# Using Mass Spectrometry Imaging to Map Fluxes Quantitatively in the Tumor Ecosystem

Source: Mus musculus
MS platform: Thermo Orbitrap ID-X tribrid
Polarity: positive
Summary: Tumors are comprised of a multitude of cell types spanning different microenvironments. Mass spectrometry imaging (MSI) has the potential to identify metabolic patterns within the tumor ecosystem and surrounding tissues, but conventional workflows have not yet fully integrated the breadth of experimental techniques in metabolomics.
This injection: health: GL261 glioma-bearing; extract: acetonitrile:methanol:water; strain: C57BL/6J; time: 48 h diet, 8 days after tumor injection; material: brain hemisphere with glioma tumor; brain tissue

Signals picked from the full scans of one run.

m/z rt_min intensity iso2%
292.959 13.32 3.2e3 -
116.143 13.32 3.2e3 -
124.059 13.32 2.7e3 -
610.865 13.32 2.6e3 -
392.846 13.35 2.5e4 -
242.913 13.35 2.4e4 -
264.895 13.35 1.9e4 -
208.935 13.35 1.2e4 -
184.918 13.35 1.1e4 -
519.838 13.35 1.1e4 -
280.914 13.35 7.9e3 -
623.829 13.35 7.8e3 -
213.070 13.35 7.6e3 -
268.893 13.35 6.8e3 -
113.107 13.35 6.7e3 -
131.118 13.35 6.7e3 -
790.774 13.35 6.3e3 -
302.896 13.35 6.3e3 -
720.775 13.35 5.0e3 -
109.076 13.35 3.4e3 -
212.092 13.38 2.4e4 -
194.084 13.38 1.4e4 -
123.964 13.38 9.3e3 -
250.887 13.38 6.7e3 -
146.925 13.41 1.7e4 -
104.071 13.41 1.1e4 -
88.076 13.41 7.2e3 -
87.044 13.41 6.6e3 -
290.878 13.41 6.5e3 -
502.813 13.41 5.7e3 -
86.908 13.41 5.7e3 -
692.785 13.41 5.0e3 -
123.080 13.41 5.0e3 -
105.045 13.41 5.0e3 -
502.839 13.41 5.0e3 -
568.784 13.41 4.4e3 -
356.856 13.44 6.4e4 -
396.849 13.44 2.9e4 -
462.820 13.44 1.9e4 -
160.899 13.44 1.2e4 -
440.838 13.44 1.1e4 -
334.874 13.44 8.7e3 -
252.890 13.44 8.3e3 -
524.821 13.44 7.8e3 -
292.882 13.44 7.7e3 -
418.856 13.44 7.2e3 -
139.123 13.44 6.3e3 -
608.803 13.44 5.7e3 -
132.102 13.44 4.2e3 -
358.854 13.44 3.4e3 -
418.881 13.44 3.4e3 -
92.037 13.47 7.3e4 -
146.926 13.47 3.6e4 -
372.830 13.47 3.4e4 -
280.873 13.47 3.1e4 -
84.911 13.47 2.9e4 -
302.855 13.47 2.5e4 -
412.823 13.47 2.0e4 -
193.998 13.47 1.3e4 -
342.847 13.47 1.3e4 -
224.912 13.47 9.2e3 -
268.902 13.47 3.3e3 -
113.071 13.47 3.0e3 -
80.954 13.47 2.8e3 -
306.858 13.50 6.0e4 -
200.894 13.50 4.3e4 -
78.956 13.50 3.0e4 -
258.891 13.50 3.0e4 -
158.961 13.50 2.8e4 -
388.804 13.50 2.1e4 -
318.829 13.50 1.3e4 -
268.864 13.50 1.1e4 -
266.861 13.50 1.1e4 -
78.955 13.50 1.1e4 -
358.821 13.50 8.3e3 -
200.892 13.50 7.8e3 -
98.984 13.50 7.5e3 -
202.892 13.50 5.4e3 -
236.905 13.50 4.8e3 -
258.887 13.50 3.9e3 -
282.840 13.54 8.0e4 -
236.909 13.54 4.1e4 -
322.832 13.54 3.7e4 -
296.847 13.54 2.7e4 -
284.838 13.54 1.5e4 -
334.803 13.54 1.4e4 -
404.778 13.54 1.3e4 -
324.830 13.54 1.0e4 -
444.770 13.54 6.1e3 -
466.778 13.54 5.1e3 -
504.734 13.54 4.7e3 -
250.046 13.54 4.4e3 -
84.044 13.54 4.2e3 -
126.055 13.54 3.9e3 -
152.082 13.54 3.8e3 -
336.801 13.54 3.7e3 -
92.037 13.57 7.3e4 -
94.929 13.57 5.1e4 -
216.868 13.57 4.7e4 -
274.865 13.57 4.1e4 -
338.806 13.57 3.5e4 -
91.029 13.57 1.6e4 -
420.752 13.57 1.3e4 -
340.804 13.57 1.0e4 -
382.796 13.57 8.5e3 -
390.769 13.57 7.9e3 -
80.049 13.57 6.9e3 -
86.060 13.57 6.6e3 -
482.752 13.57 6.5e3 -
520.708 13.57 6.0e3 -
276.863 13.57 5.5e3 -
163.133 13.57 4.5e3 -
123.080 13.57 3.7e3 -
582.708 13.57 3.1e3 -
544.753 13.57 2.9e3 -
74.096 13.60 6.8e4 -
94.929 13.60 6.0e4 -
96.928 13.60 4.9e4 -
354.780 13.60 3.8e4 -
356.778 13.60 1.3e4 -
398.770 13.60 1.1e4 -
277.095 13.60 8.2e3 -
218.866 13.60 8.2e3 -
96.927 13.60 7.8e3 -
560.726 13.60 5.3e3 -
104.037 13.60 3.6e3 -
154.086 13.60 3.1e3 -
229.047 13.63 1.8e4 -
180.871 13.63 1.7e4 -
498.726 13.63 7.7e3 -
88.076 13.63 6.1e3 -
290.833 13.63 6.1e3 -
158.154 13.63 5.5e3 -
83.060 13.63 4.9e3 -
152.071 13.63 4.8e3 -
315.084 13.63 4.5e3 -
400.768 13.63 4.3e3 -
115.086 13.63 3.8e3 -
698.639 13.63 3.5e3 -
638.701 13.63 3.1e3 -
209.069 13.63 3.1e3 -
130.966 13.63 2.9e3 -
302.810 13.63 2.8e3 -
538.680 13.63 2.8e3 -
100.112 13.63 2.6e3 -
628.664 13.63 2.6e3 -
122.096 13.67 5.7e4 -
370.754 13.67 4.0e4 -
176.872 13.67 3.5e4 -
232.842 13.67 3.4e4 -
316.786 13.67 3.4e4 -
79.042 13.67 2.2e4 -
372.752 13.67 2.0e4 -
414.744 13.67 1.5e4 -
254.881 13.67 1.5e4 -
436.726 13.67 1.3e4 -
250.047 13.67 1.2e4 -
234.840 13.67 1.1e4 -
514.700 13.67 1.0e4 -
452.700 13.67 9.4e3 -
466.707 13.67 8.1e3 -
72.081 13.67 7.9e3 -
416.742 13.67 7.5e3 -
100.076 13.67 7.1e3 -
536.682 13.67 6.9e3 -
114.091 13.67 6.8e3 -
89.060 13.67 6.5e3 -
576.701 13.67 6.0e3 -
95.060 13.67 5.8e3 -
422.717 13.67 5.6e3 -
438.724 13.67 4.9e3 -
516.698 13.67 4.8e3 -
454.698 13.67 4.7e3 -
318.784 13.67 4.7e3 -
614.657 13.67 4.5e3 -
105.045 13.67 4.5e3 -
598.683 13.67 4.4e3 -
660.683 13.67 4.4e3 -
252.877 13.67 4.2e3 -
376.788 13.67 3.9e3 -
476.744 13.67 3.8e3 -
96.044 13.67 3.8e3 -
159.113 13.67 3.7e3 -
552.656 13.67 3.7e3 -
188.069 13.67 3.6e3 -
578.699 13.67 3.6e3 -
612.690 13.67 3.5e3 -
104.107 13.67 3.3e3 -
139.018 13.67 3.3e3 -
500.724 13.67 3.2e3 -
175.119 13.67 3.2e3 -
714.613 13.67 3.1e3 -
492.692 13.67 3.0e3 -
798.595 13.67 2.9e3 -
102.055 13.67 2.7e3 -
354.773 13.67 2.7e3 -
328.795 13.70 4.3e4 -
366.751 13.70 2.1e4 -
74.096 13.70 1.9e4 -
330.793 13.70 1.6e4 -
368.749 13.70 6.8e3 -
676.657 13.70 5.2e3 -
312.862 13.70 5.2e3 -
428.751 13.70 5.1e3 -
112.050 13.70 4.7e3 -
352.775 13.70 4.1e3 -
243.981 13.70 4.0e3 -
110.060 13.70 3.9e3 -
566.663 13.70 3.4e3 -
408.741 13.70 3.4e3 -
350.818 13.70 3.3e3 -
678.655 13.70 3.2e3 -
468.705 13.70 3.0e3 -
118.065 13.70 2.8e3 -
105.070 13.70 2.7e3 -
158.961 13.73 5.4e4 -
292.837 13.73 1.6e4 -
123.964 13.73 8.5e3 -
178.975 13.73 6.7e3 -
450.733 13.73 5.8e3 -
103.075 13.73 5.2e3 -
103.956 13.73 5.0e3 -
113.071 13.73 4.8e3 -
113.107 13.73 4.3e3 -
234.872 13.73 3.6e3 -
116.143 13.73 3.4e3 -
328.788 13.73 3.1e3 -
116.002 13.73 2.8e3 -
406.743 13.76 9.0e3 -
86.060 13.76 7.1e3 -
88.076 13.76 7.0e3 -
315.933 13.76 6.1e3 -
542.715 13.76 6.0e3 -
99.055 13.76 4.6e3 -
273.922 13.76 3.6e3 -
412.777 13.76 3.5e3 -
90.055 13.76 3.0e3 -
146.165 13.76 2.9e3 -
312.821 13.80 3.0e4 -
350.777 13.80 1.7e4 -
466.803 13.80 1.3e4 -
504.759 13.80 8.1e3 -
158.154 13.80 5.9e3 -
314.819 13.80 5.5e3 -
132.102 13.80 4.1e3 -
564.697 13.80 3.7e3 -
277.971 13.80 3.6e3 -
468.801 13.80 3.1e3 -
488.785 13.83 1.1e4 -
526.741 13.83 7.1e3 -
312.850 13.83 4.8e3 -
274.860 13.83 4.0e3 -
113.107 13.83 3.7e3 -
214.924 13.83 3.3e3 -
528.739 13.83 3.3e3 -
141.051 13.83 3.2e3 -
450.829 13.86 1.8e4 -
428.847 13.86 1.5e4 -
296.847 13.86 1.4e4 -
158.958 13.86 1.0e4 -
510.767 13.86 7.1e3 -
157.028 13.86 7.0e3 -
190.107 13.86 6.3e3 -
111.055 13.86 6.0e3 -
83.060 13.86 5.7e3 -
604.811 13.86 4.8e3 -
96.044 13.86 4.0e3 -
216.925 13.86 3.4e3 -
161.050 13.86 3.1e3 -
116.143 13.86 2.9e3 -
214.927 13.90 4.7e4 -
412.873 13.90 3.0e4 -
173.476 13.90 2.8e4 -
81.045 13.90 2.5e4 -
434.855 13.90 2.4e4 -
259.966 13.90 2.3e4 -
258.891 13.90 2.1e4 -
173.479 13.90 1.6e4 -
131.118 13.90 1.6e4 -
130.159 13.90 1.5e4 -
390.891 13.90 1.5e4 -
198.950 13.90 1.4e4 -
280.873 13.90 1.4e4 -
588.837 13.90 1.3e4 -
257.978 13.90 1.3e4 -
472.811 13.90 1.2e4 -
456.837 13.90 1.0e4 -
626.793 13.90 1.0e4 -
414.849 13.90 9.9e3 -
179.060 13.90 9.7e3 -
648.775 13.90 9.1e3 -
296.876 13.90 8.9e3 -
432.847 13.90 8.7e3 -
97.991 13.90 8.1e3 -
318.829 13.90 7.8e3 -
352.926 13.90 7.6e3 -
292.904 13.90 7.2e3 -
634.764 13.90 7.1e3 -
72.081 13.90 7.1e3 -
478.819 13.90 7.0e3 -
128.071 13.90 6.6e3 -
494.793 13.90 6.5e3 -
452.805 13.90 6.5e3 -
99.055 13.90 6.5e3 -
195.123 13.90 6.1e3 -
454.829 13.90 6.1e3 -
612.782 13.90 5.8e3 -
139.018 13.90 5.7e3 -
436.831 13.90 5.6e3 -
95.060 13.90 5.5e3 -
151.061 13.90 5.5e3 -
274.894 13.90 5.3e3 -
132.066 13.90 5.3e3 -
742.819 13.90 5.1e3 -
199.180 13.90 5.1e3 -
74.060 13.90 5.0e3 -
566.855 13.90 4.7e3 -
159.113 13.90 4.6e3 -
590.800 13.90 4.5e3 -
314.886 13.90 4.5e3 -
284.196 13.90 4.5e3 -
164.067 13.90 4.3e3 -
132.077 13.90 4.3e3 -
159.061 13.90 3.9e3 -
456.828 13.90 3.9e3 -
84.081 13.90 3.9e3 -
334.831 13.90 3.9e3 -
105.055 13.90 3.8e3 -
128.953 13.90 3.7e3 -
238.907 13.90 3.6e3 -
492.785 13.90 3.6e3 -
166.086 13.90 3.6e3 -
173.081 13.90 3.5e3 -
107.060 13.90 3.4e3 -
104.037 13.90 3.4e3 -
128.082 13.90 3.4e3 -
610.819 13.93 6.2e3 -
147.113 13.93 4.3e3 -
476.811 13.93 4.0e3 -
146.081 13.93 3.0e3 -
100.076 13.97 6.2e3 -
84.044 13.97 4.4e3 -
125.071 13.97 4.3e3 -
111.055 13.97 4.2e3 -
115.087 13.97 4.1e3 -
103.075 13.97 3.8e3 -
130.050 13.97 3.5e3 -
137.046 13.97 2.9e3 -
120.023 13.97 2.7e3 -
128.954 14.00 9.4e3 -
112.050 14.00 8.2e3 -
83.060 14.00 6.6e3 -
158.154 14.00 6.0e3 -
157.028 14.00 5.6e3 -
191.091 14.00 5.2e3 -
141.051 14.00 4.8e3 -
116.002 14.00 4.7e3 -
144.066 14.00 3.8e3 -
102.055 14.00 3.7e3 -
236.950 14.03 2.0e4 -
202.925 14.03 5.5e3 -
80.049 14.03 5.3e3 -
126.055 14.03 4.3e3 -
132.102 14.03 4.2e3 -
109.076 14.03 3.9e3 -
277.977 14.07 7.8e4 -
134.012 14.07 4.9e3 -
113.071 14.07 4.5e3 -
212.092 14.10 5.3e4 -
235.966 14.10 2.4e4 -
277.972 14.10 9.7e3 -
220.932 14.10 8.2e3 -
299.959 14.10 5.8e3 -
88.076 14.10 4.3e3 -
96.044 14.10 4.2e3 -
374.909 14.10 4.0e3 -
235.963 14.10 3.7e3 -
396.891 14.10 3.2e3 -
159.113 14.10 3.2e3 -
750.805 14.10 2.7e3 -
242.913 14.10 2.6e3 -
130.050 14.13 3.5e3 -
113.107 14.13 3.3e3 -
112.051 14.17 6.4e3 -
157.029 14.17 6.0e3 -
143.040 14.17 3.2e3 -
74.096 14.20 5.1e4 -
190.107 14.20 6.2e3 -
103.075 14.20 5.5e3 -
102.055 14.20 5.2e3 -
163.133 14.20 5.1e3 -
125.071 14.20 4.6e3 -
170.118 14.20 4.5e3 -
95.060 14.20 4.4e3 -
132.065 14.20 3.7e3 -
110.071 14.20 3.3e3 -
137.050 14.20 3.2e3 -
144.927 14.20 3.0e3 -
91.054 14.20 2.8e3 -
772.787 14.20 2.7e3 -
